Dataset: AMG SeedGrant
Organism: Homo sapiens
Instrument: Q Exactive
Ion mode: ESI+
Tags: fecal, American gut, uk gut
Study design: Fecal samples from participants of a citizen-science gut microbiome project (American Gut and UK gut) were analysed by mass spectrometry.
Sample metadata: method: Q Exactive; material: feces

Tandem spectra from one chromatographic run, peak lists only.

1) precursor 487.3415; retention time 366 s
95.0861 11
121.1014 12
133.0861 23
147.1167 20
159.1166 20
175.1477 12
187.1477 53
201.1636 31
247.1694 55
405.3148 24
423.3256 80
441.3362 89
451.3202 28
469.3306 100

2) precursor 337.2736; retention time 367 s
81.0704 50
95.0859 69
99.0807 91
107.0861 27
109.1014 40
121.1014 40
133.1011 33
135.1172 27
147.1170 29
245.2257 35
283.2418 27
301.2520 72
319.2626 100
337.2744 72

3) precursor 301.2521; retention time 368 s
81.0340 12
81.0704 27
95.0859 32
109.1014 16
121.1013 8
123.1168 16
131.0855 6
133.1009 6
135.0804 5
135.1167 5
137.1323 13
145.1012 7
283.2415 16
301.2520 100

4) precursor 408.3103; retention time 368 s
319.2420 4
337.2518 30
355.2624 100
373.2730 57
408.3100 34

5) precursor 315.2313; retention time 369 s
81.0340 30
81.0704 16
93.0702 15
95.0494 17
95.0858 13
111.0447 13
121.1013 15
131.0855 45
147.0802 68
149.0596 100
149.0959 20
151.1116 28
279.2336 14
315.2310 58

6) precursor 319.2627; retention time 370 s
81.0704 57
93.0702 25
95.0859 54
107.0858 25
109.1013 33
113.0599 56
121.1012 31
123.1170 25
133.1010 23
135.1166 26
245.2260 52
283.2418 25
301.2518 68
319.2628 100

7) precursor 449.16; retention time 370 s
98.9846 4
137.0453 4
183.1741 5
383.0973 9
385.1096 5
403.1228 22
408.1286 12
421.1335 39
426.1387 100
444.1496 43

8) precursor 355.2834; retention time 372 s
81.0704 26
93.0702 20
111.0807 21
121.1012 25
133.1011 26
135.1167 44
149.1324 24
151.1116 30
177.1273 22
195.1377 23
277.2523 37
301.2518 23
319.2629 56
337.2745 100

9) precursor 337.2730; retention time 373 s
81.0704 58
93.0703 35
95.0859 39
97.0651 30
107.0858 32
121.1014 51
133.1012 40
135.1166 68
149.1324 37
151.1111 39
177.1274 34
277.2518 30
319.2625 67
337.2731 100

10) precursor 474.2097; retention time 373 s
351.1259 7
387.1487 8
405.1613 100
410.1667 10
423.1717 27
428.1774 67
446.1894 6

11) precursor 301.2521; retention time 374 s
81.0340 12
81.0704 27
95.0859 33
109.1014 15
121.0651 5
121.1012 9
123.1170 13
131.0852 6
135.1168 6
137.1324 12
145.1015 5
147.1165 5
283.2416 16
301.2519 100

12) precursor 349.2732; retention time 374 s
303.2676 18
331.2625 100
349.2731 14

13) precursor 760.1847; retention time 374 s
149.0232 27
193.0493 100
385.0913 26
577.1328 30
725.1477 10

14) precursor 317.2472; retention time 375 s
81.0340 15
81.0704 8
93.0702 6
95.0859 7
99.0808 39
109.1013 4
119.0856 4
121.0650 6
127.1118 7
153.1273 11
185.1321 6
203.1428 12
299.2344 6
317.2469 100

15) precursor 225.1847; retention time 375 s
81.0704 71
83.0860 28
95.0859 100
97.1015 34
107.0857 14
109.1014 72
119.0856 13
123.1169 51
133.1011 19
137.0960 16
179.1792 49
189.1635 69
207.1741 64
225.1841 12

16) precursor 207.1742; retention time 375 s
81.0704 11
83.0860 5
95.0859 18
97.1016 5
107.0858 9
109.1013 13
119.0856 10
121.1012 9
123.1168 6
133.1012 15
137.0961 10
147.1167 5
189.1635 50
207.1741 100

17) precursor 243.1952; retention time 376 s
81.0704 47
83.0860 20
95.0859 64
97.1015 26
107.0858 12
109.1014 56
121.1013 11
123.1169 45
133.1012 14
137.0960 14
179.1792 60
189.1636 81
207.1741 100
225.1847 16

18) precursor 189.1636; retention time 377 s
79.0548 2
81.0704 6
91.0546 5
93.0702 4
95.0859 9
105.0700 6
107.0858 12
109.1016 5
119.0855 10
121.1013 3
133.1011 22
147.1167 12
161.1323 5
189.1635 100

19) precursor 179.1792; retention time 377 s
79.0548 3
81.0704 81
83.0860 8
95.0859 100
97.1015 10
109.1014 63
123.1169 35
137.1326 6
179.1793 21

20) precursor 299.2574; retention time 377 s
81.0705 18
83.0860 20
95.0859 24
97.1016 22
109.1015 14
111.1171 12
123.1168 14
141.1272 14
155.1428 12
245.2258 22
253.2522 9
263.2362 17
281.2477 12
299.2584 100

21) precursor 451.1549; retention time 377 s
98.9845 24
232.0750 10
233.0832 7
246.0909 13
405.1201 6
405.1672 10
410.1340 8
423.1314 26
428.1377 64
446.1493 100
451.1588 4

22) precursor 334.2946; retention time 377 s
81.0706 8
83.0859 10
95.0861 18
97.1015 22
109.1015 17
111.1170 11
137.1326 7
197.1537 9
245.2259 21
257.1778 8
263.2367 36
281.2473 48
299.2582 100
334.2950 8

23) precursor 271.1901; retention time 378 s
81.0704 33
95.0859 100
109.1014 36
133.1011 5
151.1120 4
151.1480 51

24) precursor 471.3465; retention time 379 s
95.0857 5
155.0102 6
175.1479 5
189.1637 5
201.1633 5
203.1795 6
205.1588 6
299.2579 100
379.2988 6
407.3337 7
425.3506 6
435.2497 12
453.3381 11
471.3510 15

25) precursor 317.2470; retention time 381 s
81.0340 29
81.0704 8
83.0860 8
93.0702 6
95.0495 9
95.0859 6
109.1014 8
121.1013 5
133.1011 6
147.1167 6
175.1116 6
193.1221 26
299.2361 10
317.2469 100

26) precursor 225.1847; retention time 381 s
81.0704 79
83.0860 29
95.0859 100
97.1015 37
109.1014 82
119.0857 19
123.1169 50
133.1012 28
137.0959 20
165.1637 38
179.1792 48
189.1636 99
207.1741 86
225.1840 22

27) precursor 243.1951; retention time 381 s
81.0704 43
83.0861 38
95.0859 100
97.1016 25
109.1014 97
123.1168 42
133.1012 13
137.0959 11
165.1636 63
179.1793 39
183.1741 95
189.1635 62
207.1741 71
225.1847 12

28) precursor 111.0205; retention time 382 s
87.0046 4
88.0047 100
97.0099 78
106.0151 8

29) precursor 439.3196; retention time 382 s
119.0861 18
163.1486 17
177.1636 18
187.1479 35
189.1634 24
191.1429 45
201.1635 31
203.1786 16
205.1586 25
379.2050 26
393.3149 100
395.3312 26
421.3075 16
439.3159 30

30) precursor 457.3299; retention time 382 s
119.0859 38
147.1167 39
149.1326 32
173.0209 32
175.1480 36
187.1481 41
189.1638 60
201.1637 42
381.2765 34
393.3154 86
411.3239 31
421.3081 44
439.3185 100
457.3336 54

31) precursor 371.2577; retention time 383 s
95.0859 3
121.0649 100
135.0803 7
147.0803 16
161.0959 10
173.0960 6
201.1636 8
219.1740 10
237.1843 4
249.1846 6
263.2002 4
335.2364 21
353.2469 21
371.2574 19

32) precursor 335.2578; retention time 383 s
81.0341 100
81.0703 26
95.0496 36
95.0859 24
109.1015 22
113.0598 15
121.1013 18
133.1016 16
145.1013 15
147.0801 20
175.1479 19
217.1948 36
299.2351 27
317.2470 99

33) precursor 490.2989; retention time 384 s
175.1481 18
191.1795 10
215.1796 21
233.1896 38
293.2106 28
353.2321 29
383.0968 10
403.1231 40
408.1272 15
413.2522 17
421.1341 64
426.1392 100
444.1500 41
467.1424 41

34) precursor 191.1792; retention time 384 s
81.0703 4
83.0862 3
93.0703 4
95.0859 19
97.1015 1
107.0856 9
109.1014 15
121.1013 17
123.1173 1
135.1167 28
149.1323 13
167.9771 3
191.1792 100

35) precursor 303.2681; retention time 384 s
81.0338 10
81.0704 14
83.0860 14
95.0857 14
109.1013 15
111.1168 9
121.1012 15
123.1167 11
133.1007 11
135.1165 11
159.1163 11
187.1471 9
285.2576 26
303.2667 100

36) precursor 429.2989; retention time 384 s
81.0704 7
95.0861 9
109.1017 6
121.1009 3
123.1170 7
147.0806 10
149.1328 3
173.0966 7
249.1849 3
365.2842 6
375.2674 6
393.2781 32
411.2892 100
429.2982 30

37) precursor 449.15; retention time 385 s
98.9844 4
183.1741 7
367.1036 5
381.0807 5
383.0972 20
385.1113 10
403.1232 64
408.1298 13
421.1340 100
426.1390 94
444.1498 42

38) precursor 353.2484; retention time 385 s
95.0859 9
121.0650 29
135.0805 8
145.1009 7
147.0802 26
161.0957 8
173.0960 18
175.1478 13
201.1637 13
215.1787 8
227.1783 7
233.1898 12
335.2361 58
353.2470 100

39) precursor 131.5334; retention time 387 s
78.9995 4
86.0969 4
88.0047 100
97.0099 84
106.0150 7
115.9642 29
116.9725 6

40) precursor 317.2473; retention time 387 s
81.0340 19
81.0703 7
83.0861 6
93.0701 6
95.0496 7
95.0861 5
99.0809 5
109.1013 9
119.0856 5
147.1167 6
175.1119 6
193.1222 23
299.2360 13
317.2468 100

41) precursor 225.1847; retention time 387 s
81.0704 30
83.0860 12
95.0859 38
97.1015 14
107.0858 6
109.1014 30
123.1169 18
133.1009 9
137.0960 6
179.1794 11
189.1636 24
197.1898 100
207.1742 19
225.1830 8

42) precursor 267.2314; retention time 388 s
81.0704 61
83.0860 22
93.0704 19
95.0859 93
98.9845 34
107.0857 19
109.1014 72
121.1013 31
123.1170 23
135.1168 60
149.1324 56
231.2103 18
249.2209 34
267.2314 100

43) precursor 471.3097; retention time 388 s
149.1322 18
161.0956 11
173.1325 17
175.1480 16
187.1477 23
189.1636 26
191.1427 64
233.1530 27
299.2571 23
379.2989 100
407.2933 34
425.3039 90
453.2942 30
471.3051 32

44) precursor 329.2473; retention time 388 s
95.0859 7
109.1014 11
121.1014 13
131.0850 10
133.1011 8
187.1479 13
201.1636 6
221.1524 7
228.1873 9
229.1943 9
245.1533 15
259.1685 6
311.2366 11
329.2470 100

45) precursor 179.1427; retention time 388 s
81.0704 16
91.0550 6
93.0703 9
95.0859 27
105.0702 12
107.0857 6
109.1015 6
119.0856 22
121.1013 10
133.1012 17
135.1168 18
155.9747 7
161.1323 75
179.1429 100

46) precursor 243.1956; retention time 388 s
81.0704 38
83.0860 23
95.0859 57
97.1015 22
109.1014 52
123.1170 29
133.1012 11
165.1638 12
179.1791 31
183.1741 17
189.1636 61
197.1898 100
207.1741 66
225.1846 47

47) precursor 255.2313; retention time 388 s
81.0703 37
83.0861 45
85.1015 32
95.0858 47
97.1015 48
121.1014 46
135.1168 67
139.1117 30
149.1322 53
153.1275 29
163.1481 40
195.1375 35
219.2105 100
237.2211 73

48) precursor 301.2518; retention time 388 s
81.0703 13
95.0858 17
109.1013 9
121.1014 15
149.1317 4
159.1168 7
161.1321 7
163.1477 8
173.1322 7
175.1479 8
187.1480 7
213.1635 6
283.2413 100
301.2520 100

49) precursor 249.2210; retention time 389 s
79.0546 8
81.0704 40
93.0702 12
95.0859 67
107.0857 13
109.1013 39
121.1013 23
123.1170 14
135.1167 47
149.1325 40
161.1324 11
175.1478 8
231.2102 22
249.2207 100

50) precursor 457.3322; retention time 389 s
149.1328 20
163.1477 16
175.1475 17
187.1484 25
189.1634 27
191.1428 48
201.1633 23
205.1580 22
219.1745 18
381.3146 24
393.3144 86
411.3252 98
439.3191 100
457.3332 42

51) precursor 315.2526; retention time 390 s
81.0704 15
97.1015 15
111.1170 13
121.1013 44
123.1169 13
125.1324 9
141.1272 81
233.2260 27
251.2365 26
253.2523 9
255.2313 21
261.2209 13
279.2314 100
297.2420 29

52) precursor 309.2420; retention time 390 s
79.0548 27
81.0704 86
83.0860 18
91.0547 10
93.0703 49
95.0859 100
97.1015 10
107.0858 40
109.1014 46
121.1013 40
123.1169 13
135.1168 41
149.1325 20
249.2208 12

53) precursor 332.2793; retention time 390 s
81.0704 7
97.1015 8
111.1170 8
121.1013 26
141.1273 43
195.1743 8
233.2261 16
251.2363 16
253.2521 10
255.2312 17
261.2206 9
279.2314 100
297.2419 96
315.2526 25

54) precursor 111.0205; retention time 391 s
87.0046 3
88.0047 100
97.0099 78
106.0150 6

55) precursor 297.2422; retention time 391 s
81.0704 23
95.0859 15
97.1015 17
111.1170 12
121.1013 63
123.0806 11
123.1169 20
135.1168 11
141.1273 100
233.2262 25
251.2365 19
261.2206 15
279.2315 89
297.2428 14

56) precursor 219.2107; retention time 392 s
81.0704 14
83.0859 4
93.0703 9
95.0859 12
107.0858 10
109.1014 12
121.1013 25
123.1170 10
135.1168 30
137.1326 6
149.1324 22
163.1481 17
177.1632 5
219.2104 100

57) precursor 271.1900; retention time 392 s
81.0704 30
95.0859 100
109.1014 40
151.1481 75
211.1690 6

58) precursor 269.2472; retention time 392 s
81.0704 54
83.0861 24
87.0445 82
93.0703 24
95.0859 85
97.1016 29
101.0601 39
107.0858 25
109.1015 42
121.1013 100
135.1168 86
149.1324 30
233.2261 70
269.2472 97

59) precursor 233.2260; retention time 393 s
79.0548 5
81.0704 26
93.0703 11
95.0859 28
107.0858 12
109.1014 12
121.1013 53
123.1169 8
135.1168 39
137.1325 9
149.1324 14
151.1480 8
163.1480 5
233.2261 100

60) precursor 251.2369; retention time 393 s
81.0704 44
83.0861 13
93.0703 13
95.0859 53
97.1016 14
107.0858 12
109.1014 27
121.1013 49
123.1169 20
135.1168 39
137.1324 16
149.1324 17
233.2261 54
251.2366 100

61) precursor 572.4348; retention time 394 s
85.1017 16
87.0446 15
89.0602 100
117.0913 6
131.0705 3
133.0859 95
141.1635 3
177.1116 31
221.1387 5
327.2010 3
415.2533 35
444.7886 3
555.4083 54
572.4365 53

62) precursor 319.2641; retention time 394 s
81.0341 26
81.0703 19
83.0860 18
89.0600 24
95.0858 23
99.0808 38
109.1015 14
131.0855 17
145.1009 14
187.1478 17
193.1223 13
283.2417 16
301.2518 54
319.2627 100

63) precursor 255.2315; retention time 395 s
81.0705 25
83.0860 46
95.0860 33
97.1016 37
109.1015 24
121.1016 30
123.1170 23
135.1167 57
139.1116 27
149.1326 39
153.1275 31
163.1480 38
219.2106 100
237.2208 62

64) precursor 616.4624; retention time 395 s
85.1017 21
87.0446 8
89.0602 100
117.0912 8
133.0859 86
141.1637 7
177.1119 38
221.1381 11
229.2159 6
273.2416 9
283.1743 5
459.2791 23
599.4357 47
616.4625 67

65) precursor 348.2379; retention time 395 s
81.0704 13
95.0859 62
109.1014 21
151.1480 100
211.1690 26
271.1900 59

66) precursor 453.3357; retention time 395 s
163.1479 20
187.1479 21
189.1631 18
201.1637 44
203.1794 25
205.1584 100
219.1741 14
247.1688 29
366.2620 19
371.1635 20
407.3306 97
409.3463 16
435.3285 18
453.3404 41

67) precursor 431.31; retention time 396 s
106.0502 44
116.0348 4
145.0607 71
153.1273 5
163.0712 13
187.0714 6
251.2367 6
279.1954 5
280.2632 18
298.2737 33
326.2685 92
395.2909 22
413.3008 100
431.3155 17

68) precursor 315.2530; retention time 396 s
81.0704 17
93.0702 12
95.0857 17
97.1015 12
121.1014 30
123.1169 11
135.1168 17
141.1273 55
233.2258 24
251.2370 24
255.2315 17
261.2210 24
279.2316 100
297.2427 28

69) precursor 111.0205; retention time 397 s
87.0044 3
88.0047 100
97.0099 77
106.0151 7

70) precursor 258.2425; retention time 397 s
212.2370 3
230.2475 46
240.2318 18
258.2424 100

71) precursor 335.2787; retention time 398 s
85.1017 12
89.0602 68
107.0706 7
133.0859 49
151.0962 8
177.1120 10
195.1226 100
335.2811 13

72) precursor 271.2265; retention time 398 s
81.0704 36
83.0861 17
95.0859 100
97.1016 24
109.1014 52
111.1171 17
123.1171 17
135.1173 14
137.1322 11
151.1481 66
217.1942 25
225.2210 11
235.2052 17
271.2246 86

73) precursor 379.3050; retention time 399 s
85.1017 18
89.0602 100
133.0859 81
151.0963 8
177.1121 15
195.1226 6
229.2164 4
239.1486 75
301.2543 3
379.3054 22

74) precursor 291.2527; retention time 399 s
85.1017 21
89.0602 100
107.0706 6
133.0859 24
151.0964 80
291.2527 4

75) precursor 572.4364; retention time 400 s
85.1017 22
87.0444 6
89.0602 100
117.0912 7
133.0859 82
141.1636 7
177.1120 39
185.1901 5
221.1385 9
229.2155 16
273.2429 14
415.2523 23
555.4097 69
572.4360 57

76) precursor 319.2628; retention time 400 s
81.0341 28
81.0704 26
83.0497 84
83.0860 17
95.0860 24
119.0858 15
121.1014 15
123.1168 14
133.1011 14
135.1166 14
147.1167 12
193.1223 25
301.2516 71
319.2628 100

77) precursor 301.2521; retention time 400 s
81.0340 14
81.0704 23
95.0859 30
109.1013 17
119.0854 5
121.1011 8
123.1170 13
131.0852 6
135.1169 6
137.1323 9
145.1009 6
260.2486 6
283.2414 17
301.2518 100

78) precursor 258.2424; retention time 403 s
212.2369 3
230.2475 95
240.2319 34
258.2424 100

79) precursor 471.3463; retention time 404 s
163.1455 11
187.1481 20
189.1634 16
191.1429 9
201.1637 28
203.1792 11
205.1585 40
207.1739 13
219.1740 33
395.3309 27
407.3304 74
425.3410 83
453.3360 100
471.3468 60

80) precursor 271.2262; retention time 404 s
81.0704 27
83.0860 27
85.1016 43
95.0859 44
97.1015 39
109.1013 27
111.1171 25
113.0963 75
123.1170 24
161.1323 21
217.1948 54
225.2212 25
235.2054 36
271.2230 100

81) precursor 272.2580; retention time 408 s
87.0445 4
212.2369 11
230.2475 87
254.2473 13
272.2580 100

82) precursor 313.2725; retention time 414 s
81.0704 26
83.0861 19
85.0289 16
87.0445 16
95.0859 32
97.1016 18
107.0858 17
109.1014 22
113.0599 22
121.1013 22
259.2417 25
277.2522 37
295.2628 100
313.2736 17

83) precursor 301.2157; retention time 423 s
205.1221 100
219.1377 92
231.1376 35
245.1532 7
259.1687 5
269.1893 4
301.2157 61

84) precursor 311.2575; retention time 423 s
81.0704 79
83.0861 24
93.0703 12
95.0859 100
97.1015 20
107.0858 14
109.1014 53
121.1013 38
123.1170 17
135.1168 33
137.1322 11
149.1324 13
233.2265 13
311.2567 10

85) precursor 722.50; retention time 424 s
85.1017 15
87.0445 21
89.0602 77
121.0649 8
131.0703 12
133.0859 75
165.0909 9
175.0966 11
177.1120 31
247.2054 21
291.2314 37
335.2576 10
705.4775 47
722.5039 100

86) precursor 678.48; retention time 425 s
85.1017 15
87.0445 23
89.0602 86
121.0649 10
131.0703 14
133.0859 95
165.0909 11
175.0966 10
177.1120 36
247.2052 22
291.2313 46
335.2577 12
661.4514 61
678.4778 100

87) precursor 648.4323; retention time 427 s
85.1017 11
87.0445 39
89.0602 28
103.0393 78
131.0702 19
133.0859 25
147.0653 13
165.0908 11
175.0963 16
235.1159 13
247.2052 16
291.2315 33
631.4046 21
648.4313 100

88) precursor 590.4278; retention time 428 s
85.1017 18
87.0445 13
89.0602 85
121.0649 17
131.0703 10
133.0859 87
165.0908 21
177.1120 37
247.2054 23
291.2314 54
335.2570 13
447.2581 25
573.3990 100
590.4257 91

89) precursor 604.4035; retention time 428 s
87.0445 36
89.0601 21
103.0393 75
131.0703 22
133.0859 22
147.0651 13
165.0909 14
175.0964 18
235.1158 11
247.2053 13
291.2314 30
461.2375 17
587.3782 23
604.4048 100

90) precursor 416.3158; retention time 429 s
121.1012 4
135.1168 9
147.1166 6
149.1324 4
161.1323 9
175.1479 6
195.1376 3
215.1791 3
229.1587 3
321.2572 6
339.2677 29
357.2784 100
375.2888 45

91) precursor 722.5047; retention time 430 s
85.1017 12
87.0446 24
89.0602 78
121.0648 8
131.0704 12
133.0859 81
175.0966 9
177.1121 32
221.1381 9
247.2053 16
291.2314 35
335.2582 11
705.4775 47
722.5041 100
